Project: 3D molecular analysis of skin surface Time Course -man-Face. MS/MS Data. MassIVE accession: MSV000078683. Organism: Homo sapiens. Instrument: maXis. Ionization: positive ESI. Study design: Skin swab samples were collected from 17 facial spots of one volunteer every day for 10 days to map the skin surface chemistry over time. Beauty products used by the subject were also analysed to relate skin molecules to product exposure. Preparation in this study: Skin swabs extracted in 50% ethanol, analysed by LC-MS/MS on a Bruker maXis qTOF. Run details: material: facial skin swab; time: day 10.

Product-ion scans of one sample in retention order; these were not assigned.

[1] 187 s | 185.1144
	116.069 (13)
	121.152 (10)
	126.057 (11)
	143.959 (8)
	159.964 (7)
	160.073 (11)
	163.111 (9)
	185.117 (100)

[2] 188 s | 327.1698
	85.089 (82)
	132.896 (83)
	133.089 (69)
	164.074 (91)
	165.072 (74)
	173.082 (75)
	220.002 (66)
	221.140 (65)
	226.101 (74)
	229.046 (69)
	252.122 (100)
	262.946 (69)
	285.275 (68)
	288.164 (66)
	293.186 (89)
	295.142 (98)
	297.190 (71)
	301.084 (66)
	301.156 (83)
	305.150 (77)
	309.118 (66)
	313.204 (69)

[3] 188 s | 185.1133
	127.078 (14)
	141.955 (14)
	143.990 (18)
	145.957 (13)
	162.010 (12)
	163.116 (14)
	168.072 (20)
	185.114 (100)

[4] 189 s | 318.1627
	103.026 (6)
	121.099 (6)
	155.064 (4)
	157.103 (4)
	157.135 (5)
	172.101 (5)
	177.113 (5)
	202.108 (4)
	202.144 (4)
	202.176 (4)
	220.143 (8)
	221.140 (6)
	241.139 (4)
	263.133 (5)
	267.160 (7)
	279.227 (4)
	284.077 (4)
	285.189 (4)
	286.114 (5)
	291.821 (9)
	316.142 (6)
	318.164 (100)

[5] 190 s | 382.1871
	106.032 (4)
	120.085 (4)
	122.067 (4)
	133.080 (9)
	150.054 (3)
	173.081 (3)
	197.114 (3)
	230.120 (3)
	247.122 (3)
	249.154 (3)
	275.142 (4)
	310.014 (3)
	325.176 (3)
	341.104 (3)
	349.183 (5)
	351.706 (4)
	361.659 (3)
	371.195 (3)
	375.155 (3)
	379.683 (4)
	380.148 (4)
	382.187 (100)

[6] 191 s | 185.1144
	127.095 (13)
	127.171 (3)
	139.114 (13)
	141.953 (11)
	142.107 (12)
	147.130 (16)
	162.010 (11)
	163.114 (13)
	168.090 (16)
	183.102 (11)
	185.113 (100)

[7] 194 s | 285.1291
	120.077 (11)
	122.023 (11)
	129.038 (11)
	181.154 (12)
	214.835 (1)
	224.023 (3)
	226.155 (10)
	237.264 (14)
	243.229 (24)
	247.236 (11)
	248.134 (14)
	257.245 (11)
	265.109 (9)
	265.142 (11)
	267.113 (9)
	271.135 (16)
	274.709 (11)
	283.266 (12)
	285.132 (100)

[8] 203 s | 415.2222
	89.060 (45)
	133.085 (100)
	140.942 (48)
	188.085 (59)
	188.105 (50)
	197.114 (50)
	208.099 (87)
	210.102 (77)
	219.151 (42)
	225.117 (44)
	227.179 (58)
	229.140 (47)
	230.109 (70)
	252.125 (72)
	254.145 (48)
	259.103 (42)
	283.130 (50)
	293.200 (42)
	303.149 (44)
	393.201 (49)
	413.204 (61)
	413.706 (49)

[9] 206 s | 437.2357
	111.051 (46)
	129.051 (54)
	164.071 (48)
	188.099 (44)
	208.100 (52)
	232.117 (46)
	240.131 (99)
	244.128 (46)
	252.115 (46)
	261.131 (62)
	263.143 (48)
	274.137 (55)
	283.183 (53)
	296.143 (48)
	349.179 (77)
	350.181 (57)
	362.204 (58)
	393.198 (46)
	415.224 (100)
	417.150 (48)
	420.870 (61)
	423.963 (50)

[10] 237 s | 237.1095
	120.953 (32)
	170.964 (22)
	171.063 (40)
	203.179 (32)
	221.166 (29)
	221.228 (37)
	235.092 (39)
	237.109 (100)

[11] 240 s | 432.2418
	105.068 (12)
	132.087 (11)
	139.116 (12)
	150.911 (11)
	151.062 (12)
	155.125 (18)
	183.147 (12)
	213.107 (11)
	230.153 (12)
	239.060 (11)
	240.108 (18)
	241.089 (14)
	286.123 (11)
	287.107 (14)
	288.928 (12)
	304.124 (38)
	311.213 (12)
	335.124 (11)
	412.719 (15)
	414.226 (25)
	415.205 (11)
	432.241 (100)

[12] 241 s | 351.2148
	162.066 (23)
	175.071 (22)
	223.097 (18)
	233.079 (20)
	253.156 (14)
	283.155 (17)
	285.178 (22)
	290.703 (15)
	301.968 (16)
	303.190 (8)
	309.201 (24)
	311.024 (15)
	318.726 (16)
	325.679 (36)
	332.020 (18)
	332.230 (15)
	335.190 (19)
	340.164 (18)
	349.198 (57)
	349.265 (32)
	351.215 (100)

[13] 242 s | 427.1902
	199.038 (19)
	220.105 (18)
	222.076 (23)
	230.081 (18)
	253.030 (28)
	281.179 (16)
	291.189 (11)
	321.211 (22)
	348.258 (18)
	362.106 (25)
	364.241 (18)
	368.947 (19)
	380.226 (16)
	407.251 (15)
	409.257 (13)
	413.233 (22)
	418.697 (17)
	421.368 (14)
	424.226 (15)
	425.206 (30)
	425.271 (14)
	427.194 (100)

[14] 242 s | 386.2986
	118.031 (39)
	164.076 (29)
	199.181 (38)
	227.170 (100)
	228.174 (33)
	245.074 (40)
	248.137 (48)
	255.069 (38)
	274.224 (26)
	282.051 (30)
	295.118 (46)
	299.094 (33)
	300.107 (43)
	312.180 (26)
	338.126 (38)
	351.120 (31)
	368.233 (26)
	369.219 (30)
	383.200 (26)
	384.202 (44)
	384.249 (37)
	384.296 (41)

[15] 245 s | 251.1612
	132.037 (10)
	175.143 (14)
	191.097 (9)
	193.977 (14)
	232.833 (11)
	233.161 (13)
	234.147 (12)
	249.097 (13)
	249.143 (11)
	251.161 (100)

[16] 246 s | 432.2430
	135.085 (16)
	139.106 (16)
	144.114 (13)
	147.118 (13)
	153.090 (13)
	211.133 (17)
	219.158 (14)
	241.111 (13)
	291.189 (16)
	293.209 (38)
	295.207 (18)
	301.125 (17)
	311.212 (32)
	355.283 (13)
	389.129 (14)
	389.232 (16)
	391.839 (13)
	414.231 (29)
	428.462 (13)
	429.996 (19)
	430.228 (15)
	432.238 (100)

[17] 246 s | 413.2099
	119.084 (20)
	134.046 (16)
	157.010 (18)
	236.017 (25)
	240.126 (12)
	247.141 (22)
	268.181 (22)
	293.131 (26)
	295.203 (13)
	308.278 (22)
	337.120 (20)
	347.248 (21)
	353.193 (30)
	370.746 (19)
	379.209 (19)
	397.168 (26)
	409.853 (34)
	410.228 (30)
	410.934 (22)
	411.197 (20)
	411.235 (21)
	413.213 (100)

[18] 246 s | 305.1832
	137.056 (27)
	192.113 (23)
	205.152 (6)
	221.119 (27)
	239.085 (30)
	244.128 (16)
	245.148 (100)
	245.180 (6)
	245.719 (21)
	246.152 (18)
	248.946 (31)
	269.175 (16)
	277.258 (24)
	288.134 (29)
	296.679 (28)
	301.211 (22)
	301.958 (9)
	303.142 (28)
	303.184 (49)
	303.225 (21)

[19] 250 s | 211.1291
	95.088 (16)
	105.068 (20)
	117.070 (15)
	124.050 (14)
	125.986 (20)
	131.085 (18)
	135.113 (22)
	136.118 (15)
	139.072 (13)
	149.061 (17)
	171.037 (18)
	173.039 (17)
	173.062 (18)
	175.032 (18)
	175.144 (32)
	177.068 (18)
	180.127 (22)
	185.056 (17)
	195.144 (26)
	209.112 (59)
	209.162 (16)
	211.132 (100)

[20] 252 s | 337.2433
	135.115 (13)
	149.061 (23)
	159.019 (25)
	208.981 (5)
	225.087 (13)
	229.863 (18)
	234.183 (13)
	235.189 (21)
	264.775 (16)
	266.079 (15)
	267.067 (6)
	279.239 (15)
	293.267 (16)
	299.194 (12)
	310.171 (20)
	312.281 (20)
	319.217 (15)
	319.266 (20)
	329.684 (9)
	335.178 (12)
	335.220 (25)
	337.247 (100)

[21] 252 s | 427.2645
	152.096 (8)
	202.104 (24)
	237.138 (17)
	255.193 (17)
	293.121 (15)
	338.030 (15)
	369.406 (15)
	376.289 (13)
	378.895 (18)
	409.112 (17)
	424.921 (28)
	425.256 (21)
	425.299 (19)
	427.264 (100)

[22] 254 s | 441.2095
	105.853 (10)
	157.083 (8)
	250.160 (8)
	257.085 (9)
	288.914 (7)
	310.869 (10)
	321.094 (7)
	328.028 (9)
	330.867 (10)
	338.166 (8)
	347.656 (9)
	361.833 (8)
	375.174 (8)
	385.190 (7)
	410.192 (12)
	416.187 (9)
	424.278 (8)
	433.780 (10)
	439.170 (8)
	439.215 (8)
	439.244 (9)
	441.209 (100)

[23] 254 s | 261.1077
	96.055 (23)
	127.883 (18)
	138.983 (17)
	183.120 (15)
	195.101 (10)
	216.186 (24)
	241.117 (28)
	259.135 (27)
	261.110 (100)

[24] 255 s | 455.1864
	105.068 (3)
	135.004 (4)
	142.941 (4)
	197.111 (3)
	261.154 (6)
	293.841 (3)
	327.135 (3)
	371.164 (4)
	382.332 (3)
	389.188 (3)
	392.040 (3)
	393.444 (3)
	397.208 (3)
	400.256 (3)
	419.234 (3)
	430.954 (3)
	434.220 (4)
	449.055 (4)
	453.211 (15)
	453.272 (3)
	453.297 (3)
	455.189 (100)

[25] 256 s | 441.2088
	145.899 (11)
	157.085 (10)
	173.070 (10)
	237.181 (10)
	239.085 (8)
	246.128 (8)
	253.109 (7)
	283.165 (9)
	285.182 (10)
	293.159 (7)
	299.104 (12)
	307.133 (7)
	325.208 (7)
	330.777 (14)
	368.263 (6)
	369.211 (7)
	379.275 (8)
	423.270 (11)
	425.131 (6)
	438.274 (11)
	439.189 (8)
	441.208 (100)

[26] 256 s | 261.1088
	111.041 (15)
	170.790 (13)
	183.161 (22)
	183.986 (29)
	199.887 (22)
	202.008 (28)
	240.923 (16)
	244.236 (22)
	244.747 (7)
	254.133 (27)
	259.116 (21)
	259.211 (18)
	261.111 (100)

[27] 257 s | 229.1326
	87.890 (6)
	103.052 (10)
	103.077 (13)
	107.079 (10)
	115.136 (13)
	123.092 (11)
	124.842 (11)
	126.098 (8)
	130.069 (12)
	133.089 (12)
	169.084 (14)
	185.110 (12)
	186.106 (10)
	187.079 (9)
	190.132 (14)
	210.200 (10)
	211.165 (15)
	213.106 (22)
	214.102 (8)
	214.121 (11)
	227.124 (38)
	229.134 (100)

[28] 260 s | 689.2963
	110.071 (23)
	118.938 (24)
	133.986 (20)
	167.088 (17)
	186.097 (19)
	215.096 (19)
	259.077 (18)
	300.886 (21)
	328.847 (24)
	353.234 (23)
	356.127 (17)
	366.230 (18)
	396.046 (18)
	497.130 (19)
	510.109 (17)
	591.808 (19)
	620.313 (18)
	659.386 (20)
	669.951 (17)
	670.559 (21)
	687.342 (25)
	689.296 (100)

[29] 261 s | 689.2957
	177.068 (6)
	189.112 (6)
	259.129 (7)
	275.135 (8)
	311.001 (7)
	313.789 (7)
	319.832 (6)
	437.248 (7)
	455.161 (6)
	456.190 (9)
	472.283 (8)
	551.209 (8)
	558.796 (7)
	625.718 (7)
	635.649 (9)
	658.849 (7)
	669.389 (8)
	676.711 (8)
	678.839 (7)
	686.360 (7)
	686.850 (8)
	689.304 (100)

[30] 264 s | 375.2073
	122.030 (45)
	142.045 (37)
	156.096 (57)
	211.145 (63)
	211.165 (26)
	221.119 (59)
	285.158 (37)
	313.186 (50)
	316.874 (40)
	325.097 (52)
	334.232 (43)
	339.169 (40)
	341.233 (38)
	346.132 (34)
	357.232 (50)
	358.241 (38)
	358.659 (53)
	359.263 (42)
	373.118 (38)
	373.183 (30)
	373.225 (28)
	375.206 (100)

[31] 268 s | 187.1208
	128.094 (21)
	134.962 (16)
	144.958 (14)
	167.067 (19)
	185.110 (15)
	185.211 (6)
	187.121 (100)

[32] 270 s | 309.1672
	85.082 (18)
	133.045 (13)
	193.805 (11)
	233.116 (15)
	238.077 (34)
	251.071 (30)
	251.247 (10)
	253.258 (25)
	255.092 (27)
	261.106 (24)
	262.111 (32)
	276.192 (51)
	277.086 (23)
	279.097 (27)
	289.077 (30)
	291.250 (27)
	293.131 (17)
	307.032 (16)
	307.119 (34)
	307.157 (25)
	307.185 (54)
	309.168 (100)

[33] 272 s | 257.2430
	97.066 (64)
	109.099 (53)
	125.094 (31)
	137.044 (41)
	183.023 (37)
	201.133 (49)
	209.118 (39)
	210.119 (38)
	219.145 (100)
	234.949 (40)
	236.930 (50)
	237.152 (46)
	237.224 (52)
	238.234 (57)
	255.136 (42)
	255.215 (34)

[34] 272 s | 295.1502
	107.086 (8)
	123.045 (7)
	125.130 (9)
	142.943 (6)
	144.030 (6)
	165.062 (7)
	192.155 (7)
	201.158 (9)
	211.061 (7)
	232.748 (8)
	235.135 (6)
	237.227 (8)
	256.151 (8)
	257.247 (7)
	259.135 (7)
	263.844 (6)
	276.192 (7)
	293.132 (19)
	293.185 (7)
	293.207 (7)
	293.271 (6)
	295.153 (100)

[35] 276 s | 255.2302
	98.020 (54)
	109.086 (70)
	115.076 (76)
	126.109 (57)
	147.031 (76)
	153.124 (76)
	165.108 (71)
	167.170 (73)
	172.171 (46)
	194.196 (76)
	211.993 (73)
	212.129 (73)
	216.072 (54)
	218.087 (48)
	219.143 (52)
	219.217 (29)
	220.223 (46)
	237.236 (36)
	240.197 (100)
	253.052 (57)
	253.153 (60)
	255.228 (62)

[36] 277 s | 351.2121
	115.053 (13)
	129.022 (12)
	138.104 (11)
	143.071 (14)
	164.911 (15)
	190.088 (13)
	236.124 (13)
	237.141 (13)
	250.166 (9)
	268.220 (14)
	285.158 (3)
	292.219 (9)
	308.677 (14)
	314.092 (12)
	332.281 (14)
	333.159 (12)
	333.283 (18)
	336.222 (12)
	349.150 (20)
	349.202 (14)
	351.212 (100)

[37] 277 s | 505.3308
	214.067 (12)
	215.035 (9)
	242.151 (12)
	262.733 (11)
	279.101 (13)
	279.154 (12)
	281.143 (13)
	311.256 (16)
	315.727 (16)
	325.176 (17)
	336.003 (19)
	360.857 (18)
	377.185 (10)
	383.220 (18)
	388.207 (17)
	391.170 (20)
	409.491 (11)
	421.940 (17)
	466.114 (15)
	479.408 (21)
	503.312 (13)
	505.332 (100)

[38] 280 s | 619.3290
	123.114 (14)
	168.108 (14)
	199.980 (12)
	203.054 (13)
	226.949 (15)
	245.065 (12)
	266.865 (13)
	337.227 (17)
	361.190 (15)
	365.106 (23)
	420.131 (17)
	457.282 (18)
	508.762 (15)
	539.132 (15)
	551.322 (14)
	554.200 (14)
	572.852 (12)
	576.349 (15)
	609.706 (18)
	610.493 (16)
	615.884 (13)
	619.329 (100)

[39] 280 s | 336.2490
	123.994 (14)
	131.870 (16)
	133.064 (27)
	207.098 (13)
	219.954 (13)
	264.083 (19)
	268.177 (16)
	274.247 (14)
	281.346 (16)
	290.178 (14)
	290.252 (16)
	309.103 (18)
	334.145 (16)
	334.196 (13)
	336.245 (100)

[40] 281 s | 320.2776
	87.931 (14)
	119.034 (11)
	135.905 (23)
	142.945 (19)
	143.105 (18)
	187.927 (22)
	249.217 (18)
	250.177 (17)
	251.172 (12)
	260.949 (17)
	266.248 (15)
	277.212 (13)
	279.220 (17)
	283.179 (13)
	283.256 (14)
	284.255 (10)
	301.211 (13)
	302.266 (34)
	303.145 (25)
	303.287 (14)
	318.247 (20)
	320.277 (100)

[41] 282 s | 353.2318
	111.081 (19)
	192.914 (6)
	224.148 (11)
	273.177 (13)
	277.179 (16)
	280.709 (18)
	313.155 (18)
	325.136 (17)
	335.215 (11)
	335.292 (15)
	338.880 (4)
	339.056 (23)
	339.217 (15)
	351.165 (16)
	351.222 (32)
	353.228 (100)

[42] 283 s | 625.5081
	250.179 (23)
	255.089 (17)
	276.149 (17)
	290.938 (23)
	321.176 (22)
	321.279 (25)
	324.255 (100)
	324.810 (25)
	325.183 (21)
	325.208 (24)
	352.269 (19)
	369.135 (19)
	372.934 (18)
	409.249 (21)
	420.890 (16)
	465.242 (19)
	481.275 (23)
	526.777 (18)
	527.449 (17)
	587.328 (19)
	603.691 (16)
	623.321 (22)

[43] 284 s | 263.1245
	110.129 (5)
	199.063 (44)
	218.984 (39)
	234.226 (29)
	243.165 (57)
	243.227 (31)
	244.140 (9)
	245.080 (43)
	261.108 (40)
	263.124 (100)

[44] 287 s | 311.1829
	138.093 (32)
	141.060 (34)
	174.077 (32)
	175.973 (39)
	215.140 (26)
	236.094 (35)
	241.189 (30)
	261.212 (31)
	264.170 (33)
	276.225 (32)
	277.230 (44)
	278.247 (39)
	278.254 (100)
	279.240 (43)
	292.185 (31)
	295.219 (69)
	296.227 (34)
	296.258 (36)
	306.997 (26)
	309.123 (34)
	309.156 (32)
	309.204 (32)

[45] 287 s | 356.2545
	135.006 (37)
	159.075 (41)
	240.247 (27)
	241.872 (32)
	247.125 (22)
	275.237 (26)
	280.696 (35)
	295.118 (15)
	297.087 (23)
	321.240 (14)
	334.946 (33)
	336.226 (37)
	338.228 (32)
	339.227 (100)
	340.241 (33)
	348.269 (15)
	353.226 (30)
	354.230 (52)
	354.256 (42)
	354.312 (38)

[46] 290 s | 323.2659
	123.043 (8)
	137.030 (4)
	155.096 (7)
	176.002 (8)
	205.954 (6)
	233.781 (7)
	257.191 (7)
	262.213 (45)
	262.713 (6)
	263.220 (21)
	264.227 (9)
	264.238 (10)
	264.954 (4)
	284.231 (9)
	287.202 (8)
	289.178 (8)
	299.869 (5)
	321.161 (9)
	321.215 (7)
	321.286 (7)
	321.336 (6)
	323.267 (100)

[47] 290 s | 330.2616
	130.048 (19)
	165.120 (34)
	213.037 (19)
	219.173 (33)
	224.956 (43)
	225.031 (11)
	236.730 (32)
	245.152 (35)
	266.176 (36)
	271.128 (33)
	278.217 (16)
	283.111 (31)
	293.206 (43)
	312.260 (48)
	313.109 (50)
	314.268 (57)
	319.067 (46)
	328.259 (28)
	330.263 (100)

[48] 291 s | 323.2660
	93.904 (8)
	108.041 (10)
	109.842 (9)
	136.086 (8)
	159.115 (10)
	168.165 (11)
	208.162 (7)
	213.165 (12)
	231.144 (12)
	234.150 (12)
	261.907 (8)
	262.214 (42)
	262.991 (13)
	263.219 (7)
	263.227 (10)
	281.236 (7)
	309.846 (7)
	319.790 (9)
	321.179 (20)
	321.247 (8)
	321.279 (8)
	323.269 (100)

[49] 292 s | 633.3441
	127.047 (37)
	134.005 (29)
	273.105 (29)
	291.152 (24)
	295.176 (26)
	303.253 (33)
	311.280 (23)
	313.222 (27)
	323.255 (33)
	348.091 (29)
	351.254 (26)
	422.153 (26)
	427.684 (39)
	471.283 (30)
	472.302 (26)
	475.281 (28)
	548.172 (25)
	608.670 (26)
	630.364 (33)
	630.840 (25)
	631.382 (24)
	633.336 (100)

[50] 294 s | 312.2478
	91.058 (32)
	123.039 (34)
	134.946 (35)
	145.112 (47)
	179.175 (37)
	219.070 (37)
	236.100 (21)
	241.195 (35)
	243.922 (25)
	245.074 (15)
	254.145 (32)
	259.209 (43)
	265.210 (29)
	278.250 (31)
	279.184 (30)
	295.223 (67)
	296.261 (31)
	304.200 (38)
	310.273 (100)
	310.719 (40)

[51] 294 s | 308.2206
	99.019 (71)
	105.075 (96)
	114.086 (98)
	121.104 (77)
	155.908 (96)
	158.964 (69)
	179.969 (67)
	182.069 (87)
	191.105 (73)
	200.863 (88)
	214.149 (98)
	220.061 (67)
	221.178 (42)
	221.199 (79)
	242.802 (79)
	261.853 (62)
	264.242 (62)
	289.087 (62)
	289.172 (100)
	289.219 (79)
	306.147 (69)
	306.176 (69)

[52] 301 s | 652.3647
	226.961 (13)
	247.131 (18)
	337.116 (13)
	338.263 (23)
	387.224 (13)
	419.202 (16)
	459.243 (12)
	468.480 (20)
	471.315 (11)
	560.896 (11)
	574.306 (13)
	585.401 (11)
	633.990 (12)
	641.368 (12)
	644.360 (14)
	648.363 (13)
	649.362 (16)
	649.402 (12)
	649.876 (15)
	650.354 (13)
	650.857 (15)
	652.362 (100)

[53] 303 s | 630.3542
	95.081 (19)
	97.031 (18)
	97.068 (19)
	109.101 (16)
	130.965 (24)
	142.109 (20)
	171.135 (17)
	252.109 (16)
	265.168 (19)
	266.885 (15)
	284.879 (15)
	300.880 (22)
	371.225 (17)
	405.197 (17)
	432.198 (16)
	461.207 (17)
	461.823 (15)
	481.192 (16)
	613.353 (18)
	615.386 (24)
	627.073 (21)
	630.350 (100)

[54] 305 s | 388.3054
	122.973 (14)
	145.047 (7)
	149.075 (11)
	167.038 (14)
	189.110 (13)
	229.122 (9)
	267.223 (7)
	280.872 (7)
	301.146 (7)
	311.217 (9)
	323.040 (10)
	324.254 (10)
	339.657 (12)
	339.701 (11)
	340.223 (9)
	344.225 (11)
	369.200 (6)
	370.229 (12)
	372.208 (14)
	385.241 (10)
	386.259 (12)
	388.304 (100)

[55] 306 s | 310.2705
	120.891 (9)
	123.988 (11)
	151.116 (12)
	179.145 (11)
	199.111 (4)
	206.083 (11)
	219.111 (4)
	223.097 (8)
	236.054 (12)
	251.156 (9)
	269.097 (12)
	271.263 (7)
	273.085 (6)
	273.925 (7)
	275.207 (10)
	285.172 (11)
	291.186 (8)
	302.376 (10)
	308.149 (11)
	308.184 (11)
	308.271 (10)
	310.271 (100)

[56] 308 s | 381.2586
	110.070 (14)
	149.095 (12)
	158.077 (11)
	159.970 (16)
	214.822 (9)
	255.140 (10)
	272.103 (10)
	282.101 (15)
	287.128 (10)
	294.254 (15)
	308.261 (13)
	311.192 (18)
	313.130 (12)
	313.194 (14)
	314.202 (10)
	324.143 (10)
	343.955 (12)
	363.235 (14)
	378.255 (15)
	379.244 (41)
	379.296 (24)
	381.259 (100)

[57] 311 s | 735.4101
	202.125 (10)
	205.258 (11)
	253.097 (11)
	274.178 (10)
	305.127 (9)
	313.282 (10)
	315.685 (9)
	330.300 (10)
	331.132 (10)
	436.180 (9)
	576.325 (10)
	585.420 (10)
	591.285 (10)
	630.187 (12)
	654.372 (15)
	715.242 (14)
	716.563 (14)
	719.464 (10)
	723.388 (10)
	727.618 (10)
	733.382 (12)
	735.410 (100)

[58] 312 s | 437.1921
	96.120 (24)
	149.051 (16)
	156.079 (25)
	172.142 (17)
	175.066 (25)
	192.025 (27)
	226.946 (27)
	247.135 (17)
	250.188 (22)
	287.084 (15)
	328.280 (16)
	352.105 (15)
	368.997 (18)
	384.233 (16)
	399.918 (27)
	401.220 (23)
	401.703 (28)
	434.369 (20)
	435.185 (24)
	435.257 (34)
	435.328 (20)
	437.195 (100)

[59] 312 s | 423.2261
	110.070 (9)
	118.150 (10)
	119.080 (9)
	137.093 (9)
	171.115 (9)
	171.136 (10)
	182.031 (11)
	185.138 (8)
	237.098 (8)
	275.131 (11)
	300.252 (10)
	309.180 (15)
	313.198 (12)
	359.225 (10)
	372.223 (9)
	377.150 (8)
	380.222 (7)
	404.304 (9)
	408.340 (8)
	421.231 (22)
	421.266 (9)
	423.227 (100)

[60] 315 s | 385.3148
	116.069 (15)
	145.061 (16)
	263.130 (12)
	301.177 (12)
	303.138 (12)
	311.227 (16)
	315.169 (14)
	324.175 (11)
	326.278 (18)
	327.099 (15)
	330.212 (17)
	343.206 (15)
	350.307 (10)
	351.317 (12)
	365.263 (17)
	368.304 (11)
	369.291 (10)
	369.318 (15)
	383.153 (18)
	383.219 (12)
	383.244 (12)
	385.317 (100)

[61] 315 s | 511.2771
	137.873 (15)
	171.136 (15)
	185.156 (7)
	222.904 (20)
	228.841 (25)
	283.177 (25)
	286.912 (21)
	319.160 (20)
	321.218 (20)
	356.120 (21)
	361.878 (18)
	373.130 (19)
	385.244 (19)
	387.118 (15)
	427.724 (24)
	489.298 (17)
	492.159 (22)
	508.276 (29)
	509.258 (15)
	509.296 (13)
	511.280 (100)

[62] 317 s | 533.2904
	234.068 (20)
	237.168 (20)
	282.278 (24)
	282.998 (17)
	283.101 (20)
	293.172 (21)
	307.154 (16)
	319.185 (16)
	398.279 (16)
	401.053 (22)
	443.027 (17)
	452.308 (22)
	481.139 (16)
	512.310 (18)
	513.374 (18)
	516.336 (17)
	516.865 (24)
	529.943 (20)
	530.318 (16)
	531.280 (31)
	531.350 (25)
	533.290 (100)

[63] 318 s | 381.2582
	106.120 (8)
	110.097 (10)
	129.088 (11)
	134.080 (8)
	144.910 (10)
	149.134 (10)
	160.063 (10)
	217.080 (8)
	233.158 (9)
	237.138 (9)
	262.181 (11)
	294.957 (12)
	297.159 (8)
	315.215 (9)
	331.226 (9)
	333.203 (11)
	361.712 (13)
	372.200 (8)
	379.195 (10)
	379.242 (9)
	379.295 (10)
	381.260 (100)
